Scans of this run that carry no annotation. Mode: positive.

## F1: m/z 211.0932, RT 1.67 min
84.083; 5 / 110.071; 13 / 111.079; 9 / 138.125; 8 / 138.995; 8 / 143.075; 9 / 154.075; 6 / 168.068; 100 / 168.149; 9 / 168.917; 10 / 178.043; 5 / 181.076; 7 / 182.080; 10 / 183.089; 61 / 184.973; 6 / 194.081; 8 / 196.060; 48 / 197.070; 11 / 198.080; 8

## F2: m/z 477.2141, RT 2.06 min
95.056; 7 / 100.073; 9 / 102.056; 7 / 132.102; 9 / 147.075; 8 / 150.057; 13 / 151.065; 14 / 157.098; 22 / 164.041; 8 / 168.070; 22 / 169.133; 11 / 170.113; 9 / 197.129; 13 / 199.058; 10 / 201.123; 15 / 214.056; 26 / 215.132; 10 / 216.146; 9 / 217.121; 16 / 228.137; 10 / 229.151; 100 / 230.162; 17 / 235.068; 9 / 237.121; 34 / 245.123; 13 / 249.083; 13 / 251.026; 9 / 263.062; 18 / 281.071; 25 / 282.125; 8 / 293.047; 8 / 341.143; 8 / 371.708; 9 / 374.022; 8 / 378.130; 64 / 379.139; 10

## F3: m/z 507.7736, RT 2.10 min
87.101; 16 / 95.056; 12 / 110.066; 22 / 155.093; 15 / 159.107; 13 / 180.110; 13 / 181.103; 28 / 191.084; 23 / 213.118; 29 / 215.139; 16 / 217.118; 100 / 218.115; 30 / 236.126; 14 / 237.115; 36 / 238.137; 18 / 246.124; 16 / 249.097; 17 / 261.103; 13 / 263.136; 24 / 266.129; 45 / 281.146; 14 / 286.138; 14 / 300.147; 24 / 314.169; 50 / 315.167; 14 / 321.201; 12 / 328.181; 49 / 337.692; 16 / 346.151; 29 / 364.182; 14 / 389.188; 13 / 446.208; 24 / 473.228; 14 / 474.208; 41 / 475.222; 19 / 491.226; 13

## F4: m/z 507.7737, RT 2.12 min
86.093; 8 / 110.071; 7 / 155.094; 12 / 165.102; 8 / 181.098; 12 / 191.083; 11 / 197.133; 7 / 198.125; 11 / 208.106; 17 / 209.093; 11 / 213.119; 9 / 217.118; 100 / 218.122; 8 / 235.117; 10 / 237.122; 9 / 246.128; 8 / 266.125; 35 / 296.156; 10 / 300.140; 14 / 302.162; 8 / 314.174; 56 / 315.176; 10 / 318.160; 10 / 328.156; 10 / 329.171; 8 / 342.682; 7 / 345.172; 14 / 346.150; 18 / 363.179; 29 / 364.187; 11 / 446.187; 10 / 448.255; 9 / 473.232; 9 / 474.211; 33 / 475.207; 8 / 491.234; 13

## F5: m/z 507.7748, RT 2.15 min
70.064; 14 / 110.071; 26 / 155.091; 18 / 159.091; 8 / 181.097; 9 / 191.082; 23 / 208.107; 17 / 209.092; 10 / 217.118; 100 / 218.120; 15 / 234.132; 8 / 235.119; 15 / 237.119; 15 / 246.118; 7 / 263.136; 7 / 266.126; 35 / 267.129; 7 / 300.146; 8 / 302.161; 10 / 314.170; 69 / 315.171; 14 / 318.159; 8 / 328.684; 11 / 337.192; 9 / 339.202; 7 / 345.165; 28 / 346.153; 27 / 363.178; 40 / 446.216; 10 / 448.266; 6 / 473.220; 15 / 474.212; 25 / 475.207; 10 / 476.257; 9 / 491.236; 23 / 492.241; 6

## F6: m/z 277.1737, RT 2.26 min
70.067; 14 / 72.080; 7 / 82.061; 5 / 84.047; 19 / 85.035; 8 / 86.097; 22 / 98.060; 25 / 100.075; 5 / 118.071; 5 / 120.081; 6 / 124.088; 5 / 130.052; 41 / 131.051; 7 / 137.074; 19 / 142.115; 10 / 147.074; 35 / 151.121; 22 / 165.137; 6 / 166.128; 5 / 169.132; 53 / 170.138; 6 / 180.107; 9 / 181.130; 6 / 183.151; 100 / 184.148; 12 / 193.134; 11 / 194.123; 9 / 195.121; 6 / 198.123; 9 / 211.142; 65 / 212.153; 11 / 221.056; 6 / 227.102; 17 / 228.098; 10 / 244.127; 30 / 264.206; 14

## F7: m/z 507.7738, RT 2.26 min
101.068; 14 / 110.073; 16 / 155.093; 13 / 196.116; 10 / 201.125; 15 / 208.103; 13 / 209.087; 16 / 213.127; 16 / 217.118; 100 / 218.118; 20 / 219.136; 15 / 233.094; 37 / 235.121; 23 / 237.121; 15 / 238.122; 12 / 247.126; 16 / 249.097; 19 / 252.169; 10 / 263.094; 10 / 266.130; 24 / 267.120; 26 / 296.160; 17 / 302.153; 15 / 314.170; 88 / 315.171; 12 / 321.692; 11 / 327.168; 15 / 328.683; 14 / 339.199; 14 / 345.160; 16 / 346.155; 13 / 363.175; 30 / 364.177; 13 / 446.204; 16 / 474.206; 45 / 476.251; 17

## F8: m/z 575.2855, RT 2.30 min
70.066; 6 / 101.070; 7 / 115.087; 3 / 120.084; 21 / 126.059; 4 / 176.118; 4 / 195.111; 5 / 198.119; 8 / 201.141; 10 / 211.143; 5 / 216.099; 20 / 217.132; 84 / 218.132; 9 / 223.161; 4 / 226.120; 35 / 234.112; 23 / 235.108; 4 / 244.131; 9 / 245.130; 34 / 246.137; 14 / 313.147; 7 / 314.140; 6 / 323.174; 5 / 331.160; 45 / 332.163; 5 / 341.177; 5 / 342.183; 4 / 349.060; 4 / 410.209; 4 / 428.214; 100 / 429.215; 18 / 430.213; 5 / 442.229; 4 / 469.287; 4 / 470.242; 5 / 486.264; 4

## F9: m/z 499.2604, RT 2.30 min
70.064; 35 / 86.095; 26 / 110.073; 33 / 126.031; 12 / 127.088; 16 / 155.096; 18 / 181.095; 21 / 187.111; 19 / 191.081; 57 / 199.118; 16 / 203.075; 14 / 209.093; 12 / 217.116; 100 / 218.118; 11 / 227.067; 12 / 229.156; 16 / 244.136; 17 / 255.113; 13 / 266.128; 22 / 300.143; 13 / 302.165; 12 / 314.176; 32 / 318.160; 25 / 325.660; 11 / 326.166; 12 / 346.151; 49 / 347.154; 12 / 358.145; 11 / 361.155; 19 / 363.173; 57 / 364.182; 22 / 366.163; 12 / 446.220; 14 / 474.207; 88 / 475.213; 40 / 480.203; 11

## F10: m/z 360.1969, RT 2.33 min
70.066; 14 / 86.095; 3 / 104.051; 5 / 181.096; 4 / 183.148; 8 / 184.154; 2 / 201.103; 3 / 217.127; 2 / 229.156; 100 / 230.159; 14 / 247.113; 3 / 312.197; 2

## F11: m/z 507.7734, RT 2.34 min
70.064; 30 / 110.073; 38 / 115.002; 21 / 163.088; 25 / 181.096; 19 / 182.123; 16 / 183.152; 16 / 183.796; 17 / 191.077; 30 / 198.127; 25 / 207.124; 24 / 208.104; 21 / 211.146; 16 / 213.117; 20 / 214.192; 18 / 217.119; 100 / 226.078; 16 / 235.114; 19 / 237.118; 17 / 247.156; 30 / 266.124; 41 / 281.146; 16 / 287.141; 16 / 296.125; 16 / 314.174; 90 / 328.175; 19 / 339.214; 18 / 345.164; 21 / 346.158; 33 / 363.176; 44 / 407.213; 25 / 454.248; 16 / 473.233; 25 / 474.212; 19 / 475.215; 19 / 491.230; 22

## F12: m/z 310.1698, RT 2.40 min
70.067; 34 / 84.083; 23 / 101.115; 7 / 104.053; 29 / 106.045; 5 / 120.080; 19 / 121.082; 12 / 129.103; 7 / 130.087; 25 / 138.110; 4 / 140.072; 7 / 146.049; 6 / 147.112; 49 / 153.105; 7 / 157.096; 5 / 175.045; 5 / 181.093; 6 / 183.088; 4 / 194.090; 5 / 197.067; 10 / 197.130; 8 / 200.031; 5 / 209.138; 5 / 210.264; 6 / 217.135; 39 / 218.152; 5 / 220.072; 5 / 226.153; 13 / 227.130; 4 / 229.079; 5 / 237.971; 6 / 244.166; 100 / 245.141; 10 / 247.104; 6 / 255.148; 6 / 300.170; 26

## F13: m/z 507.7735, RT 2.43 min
110.076; 8 / 120.081; 12 / 153.112; 8 / 180.112; 10 / 181.098; 19 / 191.088; 12 / 195.111; 16 / 199.110; 12 / 208.100; 9 / 209.092; 12 / 213.120; 15 / 217.116; 100 / 218.124; 10 / 227.121; 16 / 237.117; 14 / 245.101; 19 / 246.131; 11 / 255.111; 26 / 266.130; 21 / 272.140; 14 / 286.142; 10 / 300.152; 9 / 314.175; 50 / 315.178; 11 / 318.158; 11 / 321.190; 9 / 327.155; 17 / 328.163; 11 / 328.687; 14 / 345.166; 16 / 346.152; 10 / 363.177; 29 / 443.231; 11 / 473.215; 22 / 474.207; 30 / 476.251; 12

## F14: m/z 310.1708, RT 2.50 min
70.065; 21 / 84.082; 15 / 94.969; 3 / 98.062; 3 / 103.057; 5 / 104.052; 11 / 108.048; 3 / 116.068; 2 / 120.083; 42 / 126.077; 3 / 127.038; 3 / 129.105; 4 / 130.087; 24 / 131.055; 2 / 136.073; 2 / 147.113; 41 / 148.109; 3 / 149.115; 2 / 153.096; 5 / 176.067; 2 / 181.097; 8 / 199.124; 7 / 209.127; 5 / 215.078; 3 / 217.135; 49 / 218.137; 4 / 226.154; 18 / 227.139; 8 / 229.146; 2 / 244.165; 100 / 245.154; 5 / 246.155; 2 / 263.141; 2 / 264.141; 4 / 282.160; 5 / 300.169; 15

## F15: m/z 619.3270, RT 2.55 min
87.066; 5 / 101.109; 6 / 104.055; 15 / 120.084; 9 / 147.112; 14 / 183.148; 9 / 197.126; 6 / 201.108; 18 / 217.131; 18 / 218.138; 10 / 226.152; 13 / 229.103; 21 / 244.165; 100 / 245.157; 12 / 246.168; 8 / 299.102; 6 / 324.201; 6 / 328.165; 6 / 341.184; 12 / 348.179; 9 / 358.157; 18 / 359.836; 6 / 360.199; 8 / 373.222; 7 / 376.172; 40 / 391.231; 14 / 397.659; 6 / 470.240; 6 / 473.220; 6 / 488.291; 14 / 489.294; 6 / 495.719; 10 / 500.313; 7 / 517.119; 7 / 616.323; 7 / 619.321; 40

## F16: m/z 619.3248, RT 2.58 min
70.066; 7 / 104.049; 7 / 139.086; 6 / 147.111; 11 / 159.075; 6 / 167.081; 8 / 176.076; 5 / 184.150; 6 / 195.075; 10 / 201.109; 10 / 217.134; 50 / 218.133; 6 / 226.155; 7 / 227.115; 6 / 229.106; 20 / 230.115; 6 / 244.166; 100 / 245.139; 10 / 246.129; 8 / 259.075; 11 / 263.147; 8 / 264.141; 6 / 328.167; 6 / 341.170; 6 / 358.155; 7 / 359.147; 6 / 360.181; 10 / 361.204; 6 / 376.165; 21 / 377.173; 5 / 391.227; 13 / 413.123; 6 / 470.266; 6 / 473.201; 7 / 488.298; 13 / 619.331; 9

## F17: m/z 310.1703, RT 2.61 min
63.006; 5 / 70.064; 14 / 84.083; 8 / 104.053; 11 / 106.045; 5 / 120.083; 30 / 125.063; 5 / 129.101; 7 / 130.096; 12 / 131.086; 5 / 143.113; 6 / 147.112; 46 / 148.074; 5 / 152.080; 4 / 162.072; 4 / 171.129; 4 / 176.106; 5 / 202.110; 5 / 209.126; 5 / 217.136; 26 / 218.138; 10 / 220.138; 4 / 223.098; 4 / 226.155; 18 / 227.151; 4 / 231.148; 4 / 232.108; 7 / 244.165; 100 / 245.150; 5 / 248.117; 4 / 254.137; 5 / 282.163; 5 / 300.161; 5 / 301.090; 5 / 301.174; 6 / 307.192; 6

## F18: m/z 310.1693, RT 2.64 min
70.066; 25 / 72.073; 11 / 83.063; 10 / 84.085; 32 / 104.055; 10 / 106.045; 10 / 120.080; 24 / 124.081; 9 / 129.108; 14 / 130.083; 11 / 135.093; 10 / 147.115; 24 / 149.115; 13 / 163.063; 8 / 181.092; 8 / 182.106; 8 / 188.116; 9 / 189.140; 9 / 194.090; 8 / 198.088; 10 / 199.142; 11 / 211.125; 8 / 212.089; 12 / 217.135; 31 / 221.151; 9 / 226.149; 28 / 227.150; 13 / 229.098; 10 / 231.158; 9 / 234.103; 12 / 244.164; 100 / 245.134; 8 / 282.163; 9 / 290.087; 10 / 300.164; 13 / 301.175; 11

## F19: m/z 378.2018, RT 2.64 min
93.047; 7 / 98.961; 6 / 102.053; 6 / 103.054; 6 / 120.084; 32 / 121.075; 6 / 127.081; 8 / 129.079; 6 / 130.044; 6 / 147.121; 8 / 148.113; 6 / 153.095; 8 / 155.018; 6 / 167.082; 19 / 184.109; 14 / 195.130; 7 / 197.165; 6 / 201.119; 6 / 203.080; 6 / 210.153; 6 / 211.162; 11 / 212.105; 18 / 217.136; 6 / 227.158; 6 / 229.156; 100 / 230.151; 7 / 237.136; 6 / 239.131; 6 / 243.132; 8 / 245.114; 6 / 263.139; 17 / 270.146; 6 / 292.137; 10 / 310.148; 9 / 322.173; 7 / 376.159; 6

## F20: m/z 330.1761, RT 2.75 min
70.066; 29 / 84.041; 8 / 97.093; 8 / 102.054; 24 / 118.085; 11 / 120.081; 48 / 122.094; 8 / 123.091; 10 / 132.078; 12 / 134.065; 8 / 137.068; 13 / 139.097; 10 / 141.100; 37 / 143.106; 9 / 146.095; 9 / 151.089; 15 / 152.085; 11 / 158.071; 8 / 166.064; 18 / 169.095; 68 / 170.105; 17 / 183.105; 12 / 186.162; 8 / 199.106; 17 / 213.083; 9 / 217.133; 92 / 225.115; 9 / 227.103; 17 / 229.109; 21 / 244.138; 10 / 245.126; 17 / 270.155; 28 / 271.166; 14 / 288.173; 9 / 298.156; 100 / 317.170; 11

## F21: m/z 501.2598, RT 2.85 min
70.065; 24 / 86.099; 5 / 98.062; 4 / 120.081; 10 / 127.089; 7 / 133.062; 6 / 136.074; 22 / 155.081; 37 / 183.085; 5 / 183.151; 16 / 184.078; 14 / 195.108; 4 / 204.138; 11 / 213.087; 20 / 217.134; 20 / 229.100; 34 / 230.114; 100 / 231.116; 9 / 233.128; 16 / 234.130; 6 / 240.173; 7 / 245.127; 17 / 252.138; 8 / 260.157; 4 / 261.123; 13 / 269.153; 6 / 301.191; 8 / 302.163; 12 / 337.225; 27 / 338.217; 5 / 365.220; 8 / 390.181; 5 / 399.201; 6 / 408.190; 9 / 420.202; 4 / 484.286; 4

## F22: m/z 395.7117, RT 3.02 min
70.067; 10 / 86.103; 8 / 120.082; 32 / 127.088; 8 / 136.073; 36 / 137.091; 17 / 145.049; 8 / 148.074; 20 / 152.079; 8 / 155.082; 14 / 172.114; 11 / 189.105; 10 / 193.083; 11 / 204.093; 11 / 217.133; 100 / 218.137; 15 / 219.136; 8 / 229.156; 18 / 230.151; 12 / 233.127; 23 / 238.079; 8 / 245.125; 56 / 246.120; 12 / 252.128; 25 / 253.142; 10 / 261.121; 45 / 262.129; 11 / 284.136; 16 / 290.140; 11 / 302.137; 14 / 310.171; 8 / 318.137; 14 / 319.148; 9 / 388.271; 10 / 390.182; 14 / 391.178; 12

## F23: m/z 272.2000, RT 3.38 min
146.071; 4 / 159.068; 50 / 160.073; 6 / 172.076; 40 / 174.059; 4 / 175.062; 5 / 176.072; 7 / 179.065; 5 / 184.077; 32 / 185.080; 19 / 186.084; 12 / 188.072; 13 / 198.088; 17 / 200.079; 5 / 203.107; 6 / 203.971; 6 / 225.072; 7 / 239.172; 7 / 269.115; 6 / 270.186; 41 / 272.199; 100

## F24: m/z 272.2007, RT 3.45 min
104.052; 3 / 105.069; 4 / 131.078; 6 / 132.043; 3 / 158.061; 8 / 159.068; 41 / 160.077; 6 / 168.086; 4 / 169.092; 3 / 172.072; 11 / 173.080; 16 / 175.065; 12 / 176.079; 4 / 177.015; 5 / 183.075; 3 / 184.076; 22 / 185.083; 7 / 186.086; 7 / 187.085; 4 / 188.063; 9 / 189.095; 5 / 198.092; 3 / 199.094; 5 / 200.097; 5 / 201.077; 5 / 209.128; 3 / 214.117; 6 / 225.073; 4 / 228.105; 4 / 270.187; 36 / 272.202; 100

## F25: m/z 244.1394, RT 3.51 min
91.054; 8 / 105.069; 8 / 130.066; 16 / 144.037; 9 / 145.056; 6 / 146.061; 15 / 154.070; 8 / 155.073; 7 / 156.083; 5 / 158.059; 41 / 159.069; 100 / 160.069; 7 / 161.083; 8 / 162.055; 8 / 163.047; 8 / 163.153; 9 / 172.078; 41 / 173.083; 13 / 174.057; 13 / 175.064; 35 / 176.075; 8 / 180.081; 9 / 183.070; 11 / 184.072; 13 / 185.081; 6 / 186.090; 17 / 187.103; 9 / 189.227; 6 / 197.088; 13 / 198.091; 13 / 199.098; 7 / 200.080; 6 / 202.098; 9 / 212.105; 38 / 216.098; 7 / 241.247; 7

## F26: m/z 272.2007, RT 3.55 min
91.060; 2 / 110.073; 3 / 130.071; 2 / 146.068; 4 / 147.067; 3 / 149.130; 4 / 154.051; 3 / 158.056; 4 / 159.069; 44 / 160.073; 6 / 161.075; 4 / 172.077; 20 / 173.080; 11 / 174.077; 3 / 175.059; 5 / 181.092; 3 / 183.963; 2 / 184.074; 21 / 185.081; 16 / 186.089; 5 / 188.091; 3 / 190.079; 2 / 198.093; 6 / 210.107; 2 / 215.135; 2 / 223.041; 4 / 227.172; 3 / 256.171; 4 / 270.185; 47 / 272.201; 100

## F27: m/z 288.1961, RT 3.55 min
108.096; 5 / 120.046; 10 / 123.117; 5 / 129.079; 5 / 130.058; 5 / 144.083; 15 / 145.110; 8 / 158.061; 12 / 159.063; 77 / 160.073; 16 / 162.056; 13 / 172.074; 38 / 173.081; 15 / 174.051; 5 / 175.065; 30 / 176.075; 5 / 183.096; 7 / 184.073; 34 / 185.078; 26 / 186.087; 25 / 187.094; 7 / 188.069; 12 / 198.094; 19 / 199.097; 13 / 200.107; 7 / 201.105; 10 / 213.111; 15 / 217.056; 7 / 219.193; 7 / 240.149; 6 / 270.184; 96 / 271.188; 14 / 272.167; 6 / 286.182; 26 / 288.193; 100

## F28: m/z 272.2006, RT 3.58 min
121.047; 2 / 142.017; 2 / 145.041; 2 / 146.068; 7 / 149.060; 2 / 158.056; 2 / 159.066; 19 / 160.080; 3 / 162.056; 5 / 163.079; 3 / 169.084; 2 / 172.075; 13 / 173.077; 3 / 175.069; 5 / 176.066; 2 / 184.074; 18 / 185.083; 8 / 186.090; 3 / 187.086; 1 / 188.002; 2 / 189.078; 2 / 191.011; 2 / 198.090; 4 / 199.097; 2 / 200.109; 5 / 212.115; 3 / 225.121; 2 / 228.144; 3 / 229.135; 2 / 239.162; 2 / 242.754; 3 / 256.128; 3 / 270.186; 38 / 272.202; 100

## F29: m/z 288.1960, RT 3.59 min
70.064; 6 / 119.035; 8 / 145.045; 7 / 146.049; 8 / 158.064; 15 / 159.068; 65 / 160.072; 20 / 162.050; 10 / 169.109; 9 / 170.055; 9 / 172.075; 33 / 173.076; 13 / 175.067; 12 / 176.067; 13 / 184.073; 65 / 185.085; 8 / 186.085; 21 / 187.085; 8 / 188.093; 7 / 194.160; 6 / 198.092; 14 / 200.969; 11 / 212.079; 8 / 226.059; 9 / 226.132; 7 / 227.128; 7 / 233.148; 8 / 240.144; 11 / 244.126; 8 / 268.175; 8 / 270.185; 40 / 271.188; 14 / 272.161; 7 / 280.142; 7 / 286.179; 42 / 288.197; 100

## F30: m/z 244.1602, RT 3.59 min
125.070; 7 / 130.058; 7 / 156.083; 5 / 157.088; 8 / 158.064; 25 / 159.068; 100 / 160.071; 16 / 170.055; 10 / 172.076; 55 / 173.081; 25 / 174.059; 10 / 175.065; 23 / 176.075; 16 / 184.074; 40 / 185.083; 37 / 186.075; 5 / 188.063; 7 / 189.078; 6 / 196.075; 7 / 213.111; 7 / 242.157; 39

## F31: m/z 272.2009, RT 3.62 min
115.057; 3 / 120.039; 4 / 130.066; 2 / 147.067; 3 / 158.064; 8 / 159.070; 42 / 160.068; 2 / 161.043; 3 / 168.078; 6 / 169.056; 3 / 172.076; 18 / 173.079; 7 / 174.051; 8 / 175.062; 5 / 183.066; 2 / 184.075; 22 / 184.961; 2 / 185.080; 21 / 186.087; 12 / 187.104; 3 / 188.074; 8 / 198.094; 12 / 200.109; 5 / 226.126; 3 / 229.165; 3 / 242.158; 3 / 249.957; 2 / 257.143; 2 / 270.187; 45 / 272.202; 100

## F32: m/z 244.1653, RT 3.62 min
93.053; 7 / 95.056; 7 / 108.050; 9 / 130.067; 7 / 133.048; 10 / 144.053; 6 / 145.064; 7 / 146.066; 15 / 147.067; 13 / 156.083; 8 / 158.072; 6 / 159.069; 100 / 160.068; 21 / 162.055; 23 / 172.078; 29 / 173.070; 13 / 174.068; 7 / 175.064; 39 / 176.075; 10 / 184.075; 27 / 185.089; 19 / 186.080; 26 / 187.068; 7 / 198.097; 10 / 198.240; 11 / 200.080; 16 / 213.111; 6 / 215.088; 7 / 226.126; 7 / 242.155; 63

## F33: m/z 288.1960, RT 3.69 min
77.042; 4 / 120.081; 5 / 129.089; 6 / 132.080; 5 / 134.058; 5 / 146.066; 9 / 147.067; 12 / 157.088; 5 / 158.058; 12 / 159.069; 57 / 160.082; 6 / 162.058; 13 / 170.072; 4 / 172.075; 26 / 173.078; 5 / 175.067; 12 / 176.072; 4 / 177.041; 4 / 183.065; 14 / 184.074; 23 / 185.077; 12 / 186.087; 17 / 196.084; 4 / 198.094; 22 / 202.083; 6 / 212.098; 5 / 214.118; 5 / 227.125; 5 / 238.129; 5 / 247.124; 5 / 268.165; 12 / 270.185; 51 / 271.188; 12 / 272.169; 12 / 286.177; 40 / 288.195; 100

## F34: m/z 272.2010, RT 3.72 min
120.046; 2 / 133.056; 1 / 144.083; 2 / 145.051; 4 / 146.064; 2 / 154.067; 2 / 159.068; 33 / 160.072; 5 / 162.047; 1 / 168.079; 2 / 170.088; 2 / 172.076; 9 / 173.081; 6 / 175.073; 3 / 176.067; 2 / 184.074; 19 / 185.082; 14 / 186.089; 9 / 187.099; 1 / 188.077; 2 / 198.089; 5 / 199.058; 2 / 200.095; 3 / 202.082; 1 / 212.096; 1 / 214.098; 2 / 215.172; 2 / 226.088; 2 / 270.185; 32 / 272.202; 100

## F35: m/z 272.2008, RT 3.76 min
117.055; 1 / 130.062; 3 / 134.094; 2 / 143.090; 2 / 144.041; 2 / 145.049; 2 / 147.067; 3 / 154.090; 2 / 156.082; 2 / 158.059; 4 / 159.068; 58 / 160.075; 4 / 162.063; 1 / 168.080; 2 / 168.959; 2 / 171.062; 2 / 171.170; 1 / 172.074; 28 / 173.080; 6 / 174.085; 2 / 175.057; 5 / 183.070; 1 / 184.075; 25 / 185.084; 13 / 186.091; 17 / 187.094; 2 / 188.071; 2 / 200.102; 2 / 202.084; 3 / 214.117; 3 / 215.135; 1 / 238.915; 2 / 256.172; 1 / 257.163; 2 / 270.185; 42 / 272.201; 100

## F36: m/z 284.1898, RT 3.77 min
99.043; 11 / 128.052; 8 / 143.098; 10 / 148.120; 11 / 158.055; 14 / 159.065; 22 / 160.073; 13 / 163.055; 10 / 170.063; 11 / 171.089; 11 / 172.079; 30 / 173.090; 10 / 174.055; 12 / 175.062; 9 / 176.071; 9 / 183.068; 22 / 184.076; 30 / 185.087; 14 / 186.092; 14 / 189.096; 8 / 196.083; 9 / 198.089; 100 / 199.098; 12 / 200.068; 10 / 202.085; 20 / 210.094; 15 / 213.083; 11 / 225.111; 11 / 226.126; 7 / 236.047; 8 / 240.129; 9 / 242.942; 9 / 244.176; 13 / 262.051; 9 / 268.164; 8

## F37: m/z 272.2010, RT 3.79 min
88.080; 2 / 92.060; 2 / 130.062; 2 / 137.990; 2 / 145.053; 3 / 146.058; 4 / 154.058; 2 / 156.082; 1 / 158.056; 2 / 159.068; 62 / 159.150; 1 / 160.075; 9 / 162.057; 4 / 169.104; 2 / 171.087; 1 / 172.076; 13 / 173.082; 4 / 174.086; 2 / 175.079; 2 / 176.075; 1 / 184.076; 26 / 185.081; 9 / 186.091; 7 / 187.085; 2 / 198.092; 3 / 199.103; 2 / 212.153; 2 / 256.172; 1 / 270.185; 43 / 272.201; 100

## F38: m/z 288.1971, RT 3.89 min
79.052; 3 / 132.043; 5 / 144.045; 3 / 146.062; 4 / 156.080; 8 / 158.063; 8 / 159.070; 53 / 160.075; 17 / 162.057; 14 / 163.063; 3 / 172.078; 24 / 173.079; 3 / 175.063; 29 / 176.067; 8 / 183.065; 9 / 184.075; 27 / 185.080; 11 / 186.089; 28 / 188.070; 12 / 189.074; 4 / 197.084; 3 / 198.092; 21 / 199.094; 7 / 200.080; 6 / 201.075; 3 / 202.091; 4 / 212.104; 5 / 214.129; 5 / 226.126; 4 / 240.136; 7 / 245.173; 3 / 270.186; 42 / 271.193; 9 / 272.187; 3 / 286.181; 55 / 288.196; 100

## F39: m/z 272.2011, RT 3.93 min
130.063; 2 / 145.055; 1 / 146.073; 1 / 158.059; 2 / 159.068; 35 / 160.068; 5 / 161.083; 1 / 162.052; 2 / 168.086; 2 / 169.091; 2 / 172.076; 20 / 173.082; 3 / 174.080; 1 / 175.067; 3 / 184.075; 23 / 185.083; 13 / 186.088; 4 / 187.090; 2 / 198.088; 9 / 199.104; 1 / 200.104; 2 / 212.107; 1 / 214.124; 1 / 226.088; 1 / 270.186; 44 / 272.201; 100

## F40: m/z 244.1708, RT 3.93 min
105.037; 1 / 130.065; 3 / 146.061; 2 / 147.066; 2 / 156.896; 1 / 158.061; 2 / 159.068; 47 / 159.167; 1 / 160.071; 13 / 162.059; 2 / 166.064; 1 / 168.079; 2 / 170.063; 1 / 172.075; 15 / 173.082; 6 / 174.043; 1 / 175.061; 5 / 176.067; 1 / 177.048; 2 / 183.068; 2 / 183.960; 1 / 184.076; 27 / 185.083; 17 / 186.086; 6 / 187.095; 1 / 188.079; 1 / 198.088; 2 / 200.076; 1 / 201.078; 2 / 202.127; 1 / 212.116; 1 / 214.089; 1 / 242.154; 15 / 244.170; 100

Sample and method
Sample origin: Pseudomonas aeruginosa
Instrument: microTOF LC
Preparation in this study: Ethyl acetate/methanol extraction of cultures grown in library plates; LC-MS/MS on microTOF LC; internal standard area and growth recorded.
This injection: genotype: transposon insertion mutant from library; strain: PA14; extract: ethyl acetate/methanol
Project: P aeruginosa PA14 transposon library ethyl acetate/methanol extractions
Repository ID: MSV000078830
